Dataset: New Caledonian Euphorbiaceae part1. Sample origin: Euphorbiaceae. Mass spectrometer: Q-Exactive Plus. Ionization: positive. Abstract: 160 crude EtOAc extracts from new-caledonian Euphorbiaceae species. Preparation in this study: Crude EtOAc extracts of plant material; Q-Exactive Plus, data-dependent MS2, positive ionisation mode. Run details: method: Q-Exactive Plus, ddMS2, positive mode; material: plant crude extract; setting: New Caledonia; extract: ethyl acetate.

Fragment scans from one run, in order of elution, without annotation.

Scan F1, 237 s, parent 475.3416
m/e, height
69.070, 471
95.049, 467
95.086, 637
97.065, 425
99.044, 1000
107.086, 647
109.065, 369
109.101, 644
115.076, 501
119.086, 514
121.101, 527
123.117, 386
133.101, 480
135.117, 411
159.117, 521
173.133, 447
205.159, 518
219.138, 440

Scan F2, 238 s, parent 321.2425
m/e, height
83.086, 395
95.086, 397
105.070, 224
109.101, 766
119.086, 285
121.101, 239
127.112, 428
131.086, 473
133.101, 293
135.117, 411
145.101, 278
159.117, 474
173.132, 684
227.179, 222
229.195, 223
267.210, 583
285.221, 1000
303.232, 264

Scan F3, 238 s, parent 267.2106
m/e, height
81.070, 74
95.086, 172
109.101, 114
119.086, 84
133.101, 104
145.101, 142
157.101, 86
159.117, 228
169.101, 91
171.117, 190
173.132, 115
183.117, 137
185.132, 130
197.132, 208
211.148, 253
225.164, 173
239.179, 76
267.210, 1000

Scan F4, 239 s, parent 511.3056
m/e, height
64.962, 129
114.092, 20
202.170, 17
213.909, 17
467.313, 468
468.316, 64
511.303, 1000

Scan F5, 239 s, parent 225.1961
m/e, height
55.055, 28
61.040, 113
83.086, 115
100.112, 870
101.116, 30
143.118, 195
155.085, 25
156.975, 10
165.007, 11
169.101, 26
172.110, 18
183.117, 38
197.132, 9
225.196, 1000

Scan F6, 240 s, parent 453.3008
m/e, height
83.050, 203
95.086, 85
107.086, 88
109.101, 84
119.086, 111
121.101, 112
133.101, 180
147.117, 91
159.117, 118
163.075, 113
173.132, 98
187.112, 104
189.164, 566
201.128, 88
205.122, 597
221.118, 170
233.117, 1000
247.133, 820

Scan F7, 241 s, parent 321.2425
m/e, height
81.070, 363
83.086, 444
95.086, 598
107.086, 347
109.101, 980
119.086, 335
121.101, 346
127.112, 548
131.086, 608
133.101, 392
135.117, 452
145.101, 347
159.117, 680
173.133, 784
227.179, 363
267.211, 646
285.221, 1000
303.233, 426

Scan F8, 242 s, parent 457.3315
m/e, height
95.086, 299
107.086, 354
109.101, 592
119.085, 210
121.101, 299
127.112, 219
133.101, 249
135.117, 203
159.116, 202
173.132, 328
175.111, 273
189.164, 203
201.127, 731
203.143, 222
215.143, 473
219.138, 1000
421.309, 273
439.323, 399

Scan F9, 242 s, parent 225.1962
m/e, height
61.040, 110
81.071, 20
83.086, 188
95.086, 32
100.112, 800
109.102, 20
120.057, 24
143.118, 207
156.975, 37
165.054, 37
178.957, 25
192.911, 38
197.132, 24
210.922, 22
220.906, 49
225.196, 1000

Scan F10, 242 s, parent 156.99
m/e, height
53.940, 43
72.938, 42
74.938, 303
78.997, 59
92.948, 98
97.008, 137
106.992, 319
110.071, 34
113.964, 41
114.965, 38
115.964, 1000
116.972, 19
125.003, 426
126.955, 63
133.950, 27
133.975, 189
144.966, 22
151.961, 16

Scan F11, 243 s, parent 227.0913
m/e, height
79.055, 53
81.070, 42
83.086, 34
93.070, 41
95.086, 42
111.081, 51
137.060, 33
139.075, 105
152.047, 32
167.070, 50
169.049, 46
182.058, 65
184.073, 38
197.044, 1000
198.048, 44
212.068, 690
213.071, 38
227.090, 76

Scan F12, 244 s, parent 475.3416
m/e, height
95.086, 181
107.086, 124
109.101, 201
119.085, 123
121.102, 163
133.101, 154
135.080, 228
159.116, 140
173.132, 235
175.111, 180
177.127, 325
189.127, 151
189.164, 188
201.127, 984
203.143, 171
215.143, 726
219.137, 1000
233.154, 158
